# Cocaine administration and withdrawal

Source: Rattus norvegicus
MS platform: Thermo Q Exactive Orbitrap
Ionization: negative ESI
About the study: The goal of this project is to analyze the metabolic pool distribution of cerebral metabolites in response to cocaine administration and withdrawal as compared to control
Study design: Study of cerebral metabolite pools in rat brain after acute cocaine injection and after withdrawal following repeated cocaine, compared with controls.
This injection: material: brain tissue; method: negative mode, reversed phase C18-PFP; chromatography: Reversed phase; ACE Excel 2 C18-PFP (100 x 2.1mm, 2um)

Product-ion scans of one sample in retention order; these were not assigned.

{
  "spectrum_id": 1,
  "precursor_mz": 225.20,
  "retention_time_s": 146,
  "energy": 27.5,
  "peak_list": {"81.04": 15, "82.90": 100, "125.01": 8, "143.00": 28, "181.01": 25, "192.01": 29, "207.13": 53, "208.13": 9}
}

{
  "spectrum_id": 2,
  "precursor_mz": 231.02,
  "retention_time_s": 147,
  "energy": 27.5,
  "peak_list": {"73.95": 78, "155.97": 100, "187.00": 8, "188.11": 4}
}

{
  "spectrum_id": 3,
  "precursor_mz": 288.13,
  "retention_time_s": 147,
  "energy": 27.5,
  "peak_list": {"130.98": 88, "132.05": 7, "213.06": 89, "214.00": 14, "244.06": 100, "245.13": 19, "270.10": 7}
}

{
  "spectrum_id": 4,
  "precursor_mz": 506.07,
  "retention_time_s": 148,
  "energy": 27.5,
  "peak_list": {"424.32": 4, "426.16": 100, "427.22": 24}
}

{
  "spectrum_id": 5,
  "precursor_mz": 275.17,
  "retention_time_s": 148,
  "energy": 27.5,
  "peak_list": {"108.93": 9, "126.98": 100, "127.98": 5, "147.02": 13, "230.23": 6, "231.13": 16}
}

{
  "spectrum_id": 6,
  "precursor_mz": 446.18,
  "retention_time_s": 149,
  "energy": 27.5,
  "peak_list": {"334.19": 7, "364.16": 15, "366.10": 100, "367.19": 18}
}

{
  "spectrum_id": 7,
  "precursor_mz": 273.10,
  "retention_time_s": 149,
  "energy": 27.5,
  "peak_list": {"229.08": 100}
}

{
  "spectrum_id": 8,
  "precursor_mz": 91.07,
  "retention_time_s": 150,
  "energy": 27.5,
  "peak_list": {"58.99": 6, "70.95": 6, "89.02": 3, "90.90": 100}
}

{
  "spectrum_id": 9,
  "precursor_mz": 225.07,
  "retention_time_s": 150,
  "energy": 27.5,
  "peak_list": {"80.85": 18, "82.96": 100, "124.99": 8, "143.05": 20, "192.00": 8, "207.06": 60}
}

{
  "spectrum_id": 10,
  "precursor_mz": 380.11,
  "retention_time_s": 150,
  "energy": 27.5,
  "peak_list": {"363.11": 100}
}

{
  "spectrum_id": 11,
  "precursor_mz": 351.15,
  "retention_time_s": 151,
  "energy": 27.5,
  "peak_list": {"263.01": 19, "277.12": 16, "289.06": 14, "307.05": 100, "308.20": 18, "333.07": 16, "334.19": 5}
}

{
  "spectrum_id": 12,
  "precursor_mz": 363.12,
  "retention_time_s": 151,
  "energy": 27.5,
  "peak_list": {"264.99": 57, "266.04": 8, "319.04": 100, "320.13": 19}
}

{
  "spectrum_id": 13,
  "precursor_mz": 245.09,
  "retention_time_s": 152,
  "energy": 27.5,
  "peak_list": {"115.87": 5, "203.00": 100, "204.17": 9}
}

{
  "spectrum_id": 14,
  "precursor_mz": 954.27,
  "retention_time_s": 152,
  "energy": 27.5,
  "peak_list": {"832.25": 6, "896.76": 14, "910.00": 6, "921.52": 6, "928.35": 6, "934.83": 7, "935.90": 16, "936.74": 100, "937.75": 25, "945.05": 7}
}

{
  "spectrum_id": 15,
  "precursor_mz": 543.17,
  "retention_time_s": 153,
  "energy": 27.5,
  "peak_list": {"338.09": 40, "339.14": 6, "355.05": 35, "356.14": 6, "396.99": 40, "414.09": 100, "415.06": 15, "484.03": 26, "525.10": 42, "526.22": 19}
}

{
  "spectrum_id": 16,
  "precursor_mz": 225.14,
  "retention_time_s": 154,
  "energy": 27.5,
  "peak_list": {"80.97": 12, "82.92": 100, "125.01": 5, "143.00": 18, "182.15": 5, "207.03": 50, "208.09": 7}
}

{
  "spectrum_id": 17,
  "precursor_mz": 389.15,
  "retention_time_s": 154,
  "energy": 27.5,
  "peak_list": {"194.97": 100, "196.08": 13, "233.04": 25, "248.00": 12, "262.98": 55, "265.19": 33, "302.20": 11, "309.10": 44, "345.18": 10, "370.14": 10}
}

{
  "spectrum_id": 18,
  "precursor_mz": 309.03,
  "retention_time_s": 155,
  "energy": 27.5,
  "peak_list": {"265.16": 100}
}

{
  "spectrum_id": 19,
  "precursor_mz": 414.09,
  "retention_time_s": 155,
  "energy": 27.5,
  "peak_list": {"190.05": 15, "294.06": 4, "334.16": 4, "341.09": 48, "353.20": 30, "396.31": 25, "397.10": 100}
}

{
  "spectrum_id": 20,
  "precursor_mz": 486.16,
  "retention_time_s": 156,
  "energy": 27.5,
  "peak_list": {"190.08": 6, "192.00": 53, "249.02": 13, "251.08": 8, "295.00": 100, "376.13": 17, "442.22": 8, "467.96": 6}
}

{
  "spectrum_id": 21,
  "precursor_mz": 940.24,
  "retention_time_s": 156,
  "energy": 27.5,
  "peak_list": {"414.15": 21, "850.30": 28, "895.22": 25, "906.08": 26, "907.47": 20, "909.50": 27, "917.89": 45, "920.95": 56, "922.14": 100, "923.40": 53}
}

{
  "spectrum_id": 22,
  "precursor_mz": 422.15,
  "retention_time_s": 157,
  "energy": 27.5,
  "peak_list": {"334.07": 7, "377.31": 5, "378.13": 32, "405.02": 100, "406.01": 9}
}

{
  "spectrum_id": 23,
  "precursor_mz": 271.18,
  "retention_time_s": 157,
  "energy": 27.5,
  "peak_list": {"112.97": 12, "130.89": 100, "132.03": 4, "169.09": 8, "195.98": 45, "197.15": 10, "209.09": 8, "227.08": 17, "253.05": 5}
}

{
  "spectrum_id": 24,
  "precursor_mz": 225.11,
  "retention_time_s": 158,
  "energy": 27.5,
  "peak_list": {"81.00": 13, "82.96": 100, "125.01": 10, "143.11": 22, "207.05": 66}
}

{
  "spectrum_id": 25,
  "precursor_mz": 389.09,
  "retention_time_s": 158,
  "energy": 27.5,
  "peak_list": {"245.15": 7, "248.07": 8, "263.06": 34, "264.08": 5, "289.10": 15, "307.09": 100, "308.17": 15, "309.11": 4}
}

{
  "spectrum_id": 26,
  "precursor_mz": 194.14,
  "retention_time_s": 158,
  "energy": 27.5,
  "peak_list": {"79.85": 100, "122.85": 7, "186.70": 6, "194.15": 6}
}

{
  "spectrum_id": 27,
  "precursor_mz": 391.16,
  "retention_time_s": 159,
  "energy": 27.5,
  "peak_list": {"246.15": 7, "249.16": 7, "263.07": 16, "264.05": 32, "289.09": 6, "290.10": 15, "307.06": 34, "308.09": 100, "309.15": 18, "310.14": 6}
}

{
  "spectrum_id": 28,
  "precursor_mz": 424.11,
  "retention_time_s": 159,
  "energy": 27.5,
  "peak_list": {"379.05": 9, "406.04": 23, "407.07": 100}
}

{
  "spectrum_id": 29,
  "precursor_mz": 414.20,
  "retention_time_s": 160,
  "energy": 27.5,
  "peak_list": {"338.07": 38, "341.10": 9, "353.16": 7, "355.08": 100, "356.24": 4, "396.06": 11, "397.02": 34}
}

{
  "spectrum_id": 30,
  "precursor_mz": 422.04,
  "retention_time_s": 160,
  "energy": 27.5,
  "peak_list": {"334.14": 7, "378.06": 36, "405.07": 100}
}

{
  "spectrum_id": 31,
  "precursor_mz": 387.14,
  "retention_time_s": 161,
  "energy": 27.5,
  "peak_list": {"229.07": 7, "258.07": 9, "263.14": 31, "264.10": 5, "268.20": 13, "290.07": 42, "291.07": 7, "305.05": 100, "306.12": 16, "371.95": 6}
}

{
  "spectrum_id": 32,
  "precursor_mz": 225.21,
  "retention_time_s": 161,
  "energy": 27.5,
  "peak_list": {"80.98": 18, "82.91": 100, "84.03": 5, "125.01": 8, "143.12": 21, "207.11": 58, "208.10": 6}
}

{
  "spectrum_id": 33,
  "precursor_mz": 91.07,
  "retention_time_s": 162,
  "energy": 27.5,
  "peak_list": {"59.02": 6, "70.93": 9, "88.89": 6, "90.89": 100}
}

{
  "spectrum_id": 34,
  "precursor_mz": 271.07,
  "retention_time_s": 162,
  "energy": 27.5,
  "peak_list": {"112.96": 10, "130.94": 100, "196.06": 37, "197.12": 12, "209.16": 12, "227.12": 38, "253.12": 7}
}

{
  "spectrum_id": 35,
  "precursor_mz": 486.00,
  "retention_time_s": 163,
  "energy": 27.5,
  "peak_list": {"192.02": 30, "251.05": 6, "295.09": 27, "355.07": 7, "383.10": 100, "400.15": 5, "427.05": 48, "442.19": 23, "467.42": 6, "468.16": 20}
}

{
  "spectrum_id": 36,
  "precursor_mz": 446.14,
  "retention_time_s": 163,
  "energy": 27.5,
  "peak_list": {"334.18": 7, "364.19": 14, "366.20": 100, "367.26": 16}
}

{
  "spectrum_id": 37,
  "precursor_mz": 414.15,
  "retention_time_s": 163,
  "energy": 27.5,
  "peak_list": {"338.01": 24, "355.22": 100}
}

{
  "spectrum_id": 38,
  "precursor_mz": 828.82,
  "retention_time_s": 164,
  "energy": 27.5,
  "peak_list": {"294.04": 5, "338.06": 36, "355.09": 13, "414.02": 100}
}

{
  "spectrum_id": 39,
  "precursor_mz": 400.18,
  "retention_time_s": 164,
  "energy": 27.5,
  "peak_list": {"190.04": 8, "192.03": 41, "207.10": 18, "383.17": 100}
}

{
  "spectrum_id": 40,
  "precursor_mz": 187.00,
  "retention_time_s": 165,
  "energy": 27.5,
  "peak_list": {"79.91": 20, "80.94": 20, "107.01": 32, "186.95": 100}
}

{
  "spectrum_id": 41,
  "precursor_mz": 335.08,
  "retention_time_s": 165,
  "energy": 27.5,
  "peak_list": {"96.91": 56, "149.05": 16, "255.10": 83, "256.18": 13, "273.20": 8, "291.18": 22, "307.10": 48, "308.17": 8, "316.93": 100, "318.21": 27}
}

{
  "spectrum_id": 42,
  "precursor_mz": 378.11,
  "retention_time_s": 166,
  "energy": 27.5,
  "peak_list": {"334.02": 100, "335.16": 8, "361.02": 77, "362.02": 6}
}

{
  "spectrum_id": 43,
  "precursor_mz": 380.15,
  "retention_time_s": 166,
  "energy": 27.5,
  "peak_list": {"335.00": 13, "361.99": 10, "363.03": 100, "364.10": 11}
}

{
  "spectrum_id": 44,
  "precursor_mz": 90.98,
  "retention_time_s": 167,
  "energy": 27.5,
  "peak_list": {"59.03": 5, "70.95": 8, "89.06": 4, "90.99": 100}
}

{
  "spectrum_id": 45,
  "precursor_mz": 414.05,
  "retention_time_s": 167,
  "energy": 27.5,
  "peak_list": {"338.05": 31, "355.04": 100, "396.14": 6}
}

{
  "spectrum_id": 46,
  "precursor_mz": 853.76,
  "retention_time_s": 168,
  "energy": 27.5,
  "peak_list": {"803.91": 47, "814.81": 60, "825.25": 37, "828.40": 66, "829.71": 100, "831.64": 100, "835.11": 76, "836.15": 86, "836.94": 54, "840.04": 44}
}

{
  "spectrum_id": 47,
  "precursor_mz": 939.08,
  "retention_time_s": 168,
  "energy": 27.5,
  "peak_list": {"858.79": 27, "879.21": 28, "883.77": 31, "903.45": 28, "907.53": 63, "910.37": 37, "914.49": 40, "915.81": 72, "917.60": 32, "919.01": 100}
}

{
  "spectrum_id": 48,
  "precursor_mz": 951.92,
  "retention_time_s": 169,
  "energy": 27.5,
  "peak_list": {"800.70": 22, "825.61": 24, "861.46": 30, "899.66": 25, "930.72": 38, "935.24": 29, "936.09": 26, "937.73": 100, "938.61": 50, "939.31": 71}
}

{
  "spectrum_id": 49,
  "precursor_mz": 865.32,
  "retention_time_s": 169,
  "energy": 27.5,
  "peak_list": {"814.40": 28, "815.16": 28, "825.37": 34, "829.38": 31, "846.93": 28, "849.78": 51, "851.98": 100, "852.76": 48, "853.65": 79, "854.58": 37}
}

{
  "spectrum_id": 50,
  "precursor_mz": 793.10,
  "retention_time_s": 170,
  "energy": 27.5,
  "peak_list": {"715.19": 18, "718.05": 79, "721.49": 20, "739.34": 34, "764.89": 19, "775.54": 26, "776.97": 66, "778.86": 100, "779.91": 32, "781.22": 61}
}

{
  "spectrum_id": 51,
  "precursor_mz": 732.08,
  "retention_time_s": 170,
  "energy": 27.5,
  "peak_list": {"692.22": 30, "693.19": 35, "701.03": 91, "709.90": 41, "712.89": 69, "713.97": 57, "714.94": 43, "717.63": 100, "718.47": 80, "720.08": 36}
}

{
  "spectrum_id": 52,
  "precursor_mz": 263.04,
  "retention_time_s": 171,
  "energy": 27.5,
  "peak_list": {"97.99": 100, "115.10": 10, "116.07": 79, "141.89": 24, "179.07": 6, "188.05": 7, "191.96": 11, "193.06": 7, "218.93": 21, "244.50": 10}
}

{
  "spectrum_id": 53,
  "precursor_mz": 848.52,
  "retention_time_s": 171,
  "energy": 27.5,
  "peak_list": {"738.77": 28, "766.67": 22, "799.42": 17, "801.06": 16, "804.25": 29, "816.26": 41, "817.02": 100, "818.38": 25, "829.51": 29, "837.30": 19}
}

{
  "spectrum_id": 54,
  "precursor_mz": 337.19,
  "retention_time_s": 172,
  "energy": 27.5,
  "peak_list": {"96.86": 17, "257.22": 100, "258.24": 11}
}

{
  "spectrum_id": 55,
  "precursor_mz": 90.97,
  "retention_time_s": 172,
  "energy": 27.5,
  "peak_list": {"59.01": 6, "70.98": 8, "88.98": 5, "90.94": 100}
}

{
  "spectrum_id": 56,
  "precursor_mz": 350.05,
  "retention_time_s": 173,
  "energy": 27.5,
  "peak_list": {"306.04": 100}
}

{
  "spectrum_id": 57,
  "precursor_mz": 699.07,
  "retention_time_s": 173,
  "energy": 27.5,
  "peak_list": {"255.33": 7, "280.94": 9, "340.96": 52, "383.16": 100, "442.26": 5, "442.87": 19, "500.31": 7, "655.09": 8, "680.06": 13, "681.04": 11}
}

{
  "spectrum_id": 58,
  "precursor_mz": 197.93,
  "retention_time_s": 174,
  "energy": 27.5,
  "peak_list": {"181.02": 100}
}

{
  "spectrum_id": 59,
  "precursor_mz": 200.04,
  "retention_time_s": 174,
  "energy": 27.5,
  "peak_list": {"182.03": 30, "182.92": 100}
}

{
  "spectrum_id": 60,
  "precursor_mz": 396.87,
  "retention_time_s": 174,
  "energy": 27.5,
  "peak_list": {"198.11": 100}
}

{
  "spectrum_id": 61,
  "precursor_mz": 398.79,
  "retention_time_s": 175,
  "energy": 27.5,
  "peak_list": {"198.00": 100, "198.99": 79, "200.07": 9}
}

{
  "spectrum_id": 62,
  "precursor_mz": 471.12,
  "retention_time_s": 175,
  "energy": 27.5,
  "peak_list": {"309.08": 6, "398.13": 6, "410.20": 4, "436.21": 7, "453.20": 40, "454.17": 100}
}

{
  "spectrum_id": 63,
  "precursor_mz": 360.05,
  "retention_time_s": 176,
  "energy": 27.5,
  "peak_list": {"198.01": 24, "270.06": 100, "300.05": 5, "311.99": 49}
}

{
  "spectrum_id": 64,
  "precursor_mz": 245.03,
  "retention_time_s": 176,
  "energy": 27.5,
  "peak_list": {"201.17": 100}
}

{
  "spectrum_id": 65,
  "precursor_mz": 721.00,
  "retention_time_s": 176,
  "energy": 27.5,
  "peak_list": {"270.01": 24, "312.09": 12, "360.02": 100}
}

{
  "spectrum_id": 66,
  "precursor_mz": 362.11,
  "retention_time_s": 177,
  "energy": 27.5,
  "peak_list": {"198.06": 6, "199.19": 10, "199.99": 23, "269.99": 15, "271.09": 51, "271.96": 100, "302.09": 5, "313.09": 29, "314.07": 51, "344.06": 5}
}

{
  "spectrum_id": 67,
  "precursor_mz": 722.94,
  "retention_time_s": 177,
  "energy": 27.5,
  "peak_list": {"269.97": 28, "271.00": 9, "311.99": 12, "313.16": 4, "359.99": 100, "360.97": 44, "362.07": 8}
}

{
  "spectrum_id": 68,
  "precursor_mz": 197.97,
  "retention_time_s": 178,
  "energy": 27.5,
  "peak_list": {"180.93": 100}
}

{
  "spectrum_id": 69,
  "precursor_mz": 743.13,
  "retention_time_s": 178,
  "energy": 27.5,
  "peak_list": {"269.96": 7, "360.11": 5, "491.01": 4, "563.11": 16, "581.06": 33, "582.09": 5, "652.39": 8, "653.02": 100, "654.21": 5}
}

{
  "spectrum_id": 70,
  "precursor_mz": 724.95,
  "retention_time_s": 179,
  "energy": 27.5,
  "peak_list": {"269.96": 32, "271.02": 12, "272.02": 35, "273.04": 11, "314.13": 14, "359.96": 100, "361.13": 66, "362.05": 97, "363.00": 52, "689.89": 7}
}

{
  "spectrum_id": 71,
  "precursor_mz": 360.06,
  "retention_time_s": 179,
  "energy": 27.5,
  "peak_list": {"198.08": 24, "270.00": 100, "300.04": 5, "312.01": 38, "324.06": 7, "342.01": 8}
}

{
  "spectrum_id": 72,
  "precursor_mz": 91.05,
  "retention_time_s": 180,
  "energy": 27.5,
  "peak_list": {"58.97": 5, "70.98": 9, "88.93": 6, "90.95": 100}
}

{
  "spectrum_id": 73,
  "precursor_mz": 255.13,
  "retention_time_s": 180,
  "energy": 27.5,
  "peak_list": {"211.26": 4, "212.02": 30, "240.06": 100, "241.11": 12, "255.08": 9}
}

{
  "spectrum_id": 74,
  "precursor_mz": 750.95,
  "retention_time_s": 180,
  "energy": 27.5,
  "peak_list": {"255.19": 33, "375.11": 100}
}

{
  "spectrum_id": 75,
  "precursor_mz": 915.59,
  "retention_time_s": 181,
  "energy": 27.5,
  "peak_list": {"765.51": 24, "805.60": 51, "809.89": 21, "825.72": 50, "828.43": 100, "830.01": 44, "839.92": 51, "842.54": 26, "886.82": 28, "889.30": 35}
}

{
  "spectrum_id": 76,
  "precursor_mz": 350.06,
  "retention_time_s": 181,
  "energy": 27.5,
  "peak_list": {"306.20": 100}
}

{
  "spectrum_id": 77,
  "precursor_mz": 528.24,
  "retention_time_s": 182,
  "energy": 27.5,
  "peak_list": {"334.17": 31, "335.08": 7, "366.11": 100, "367.23": 15, "390.09": 6}
}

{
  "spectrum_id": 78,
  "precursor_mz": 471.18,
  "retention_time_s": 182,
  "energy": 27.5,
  "peak_list": {"233.08": 5, "309.10": 100}
}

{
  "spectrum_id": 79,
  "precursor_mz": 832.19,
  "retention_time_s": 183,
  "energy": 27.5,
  "peak_list": {"638.29": 22, "641.92": 100, "796.01": 17, "800.51": 45, "809.14": 25, "810.05": 26, "813.41": 20, "818.79": 22, "819.55": 17, "820.98": 18}
}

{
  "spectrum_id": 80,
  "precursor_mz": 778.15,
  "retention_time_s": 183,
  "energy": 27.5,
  "peak_list": {"555.42": 27, "642.07": 44, "666.14": 100, "667.48": 70, "682.95": 44, "699.74": 61, "733.06": 26, "759.47": 61, "762.80": 28, "767.64": 63}
}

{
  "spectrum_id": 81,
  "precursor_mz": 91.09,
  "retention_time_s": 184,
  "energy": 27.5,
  "peak_list": {"58.98": 7, "70.87": 8, "88.95": 4, "91.01": 100}
}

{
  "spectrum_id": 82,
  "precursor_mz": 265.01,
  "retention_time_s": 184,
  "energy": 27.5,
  "peak_list": {"193.94": 100, "195.09": 9, "206.00": 13, "223.03": 5}
}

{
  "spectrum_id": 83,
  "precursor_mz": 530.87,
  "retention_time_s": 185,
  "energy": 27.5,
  "peak_list": {"265.09": 100}
}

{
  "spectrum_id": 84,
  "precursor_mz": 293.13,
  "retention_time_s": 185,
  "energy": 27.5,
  "peak_list": {"249.00": 100, "250.09": 9}
}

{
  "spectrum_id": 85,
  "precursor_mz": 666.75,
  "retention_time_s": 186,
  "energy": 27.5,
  "peak_list": {"477.76": 11, "483.83": 12, "554.11": 7, "576.03": 24, "597.98": 10, "640.32": 6, "646.79": 53, "651.21": 100, "653.19": 20, "655.69": 46}
}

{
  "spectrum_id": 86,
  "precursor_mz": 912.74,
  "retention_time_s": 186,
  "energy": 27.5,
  "peak_list": {"667.88": 34, "759.36": 33, "805.54": 43, "821.51": 45, "824.09": 100, "835.40": 31, "838.00": 25, "880.88": 31, "883.28": 39, "885.53": 24}
}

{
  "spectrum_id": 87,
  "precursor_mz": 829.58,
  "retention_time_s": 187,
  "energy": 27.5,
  "peak_list": {"638.31": 26, "641.98": 100, "667.57": 19, "759.60": 39, "797.69": 15, "800.28": 18, "805.53": 40, "809.93": 39, "810.80": 14, "816.41": 18}
}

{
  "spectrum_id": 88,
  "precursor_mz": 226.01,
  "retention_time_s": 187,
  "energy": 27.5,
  "peak_list": {"180.90": 100, "181.97": 32}
}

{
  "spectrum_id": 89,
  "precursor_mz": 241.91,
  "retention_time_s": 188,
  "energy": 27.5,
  "peak_list": {"224.90": 100}
}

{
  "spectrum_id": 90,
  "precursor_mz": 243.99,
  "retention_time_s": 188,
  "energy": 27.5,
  "peak_list": {"226.84": 100}
}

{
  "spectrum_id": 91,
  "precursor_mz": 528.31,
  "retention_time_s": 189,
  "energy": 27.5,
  "peak_list": {"334.14": 26, "335.14": 5, "366.11": 100, "367.26": 15}
}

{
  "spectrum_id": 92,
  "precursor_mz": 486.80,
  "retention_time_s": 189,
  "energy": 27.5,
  "peak_list": {"224.96": 6, "226.89": 6, "241.97": 100, "243.18": 20, "243.89": 85}
}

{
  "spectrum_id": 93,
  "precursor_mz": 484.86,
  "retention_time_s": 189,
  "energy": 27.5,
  "peak_list": {"224.98": 6, "241.92": 100}
}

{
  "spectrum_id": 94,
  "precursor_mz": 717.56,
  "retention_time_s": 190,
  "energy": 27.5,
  "peak_list": {"687.97": 6, "697.73": 62, "699.19": 26, "700.05": 8, "701.90": 100, "702.59": 18, "703.35": 9, "704.40": 10, "706.49": 72, "707.94": 7}
}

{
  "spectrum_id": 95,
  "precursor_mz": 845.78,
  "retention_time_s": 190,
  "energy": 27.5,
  "peak_list": {"623.30": 84, "624.40": 37, "723.94": 37, "780.82": 35, "823.71": 49, "824.57": 53, "826.61": 100, "830.56": 53, "834.11": 92, "835.52": 60}
}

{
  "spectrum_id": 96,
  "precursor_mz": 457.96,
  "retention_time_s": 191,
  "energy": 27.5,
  "peak_list": {"190.01": 6, "381.17": 4, "398.26": 5, "399.16": 100, "440.09": 7}
}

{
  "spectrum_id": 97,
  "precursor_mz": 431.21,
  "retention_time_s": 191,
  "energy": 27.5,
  "peak_list": {"273.15": 8, "275.13": 13, "305.21": 12, "319.11": 73, "320.23": 14, "349.20": 47, "350.31": 14, "351.18": 100, "352.32": 18}
}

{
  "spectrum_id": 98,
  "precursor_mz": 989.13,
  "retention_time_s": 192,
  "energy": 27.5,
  "peak_list": {"949.10": 12, "950.05": 5, "957.80": 100, "958.65": 27, "966.73": 79, "967.49": 23, "968.18": 6, "970.14": 8, "970.78": 15, "971.60": 15}
}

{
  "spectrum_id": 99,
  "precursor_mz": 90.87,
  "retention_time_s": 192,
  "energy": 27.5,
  "peak_list": {"58.94": 5, "70.89": 7, "89.08": 4, "91.00": 100}
}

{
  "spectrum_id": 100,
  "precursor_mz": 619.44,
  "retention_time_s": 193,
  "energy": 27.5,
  "peak_list": {"208.09": 20, "211.14": 12, "226.10": 13, "365.29": 5, "409.26": 14, "504.37": 12, "575.38": 100, "576.51": 31, "601.33": 5, "608.94": 6}
}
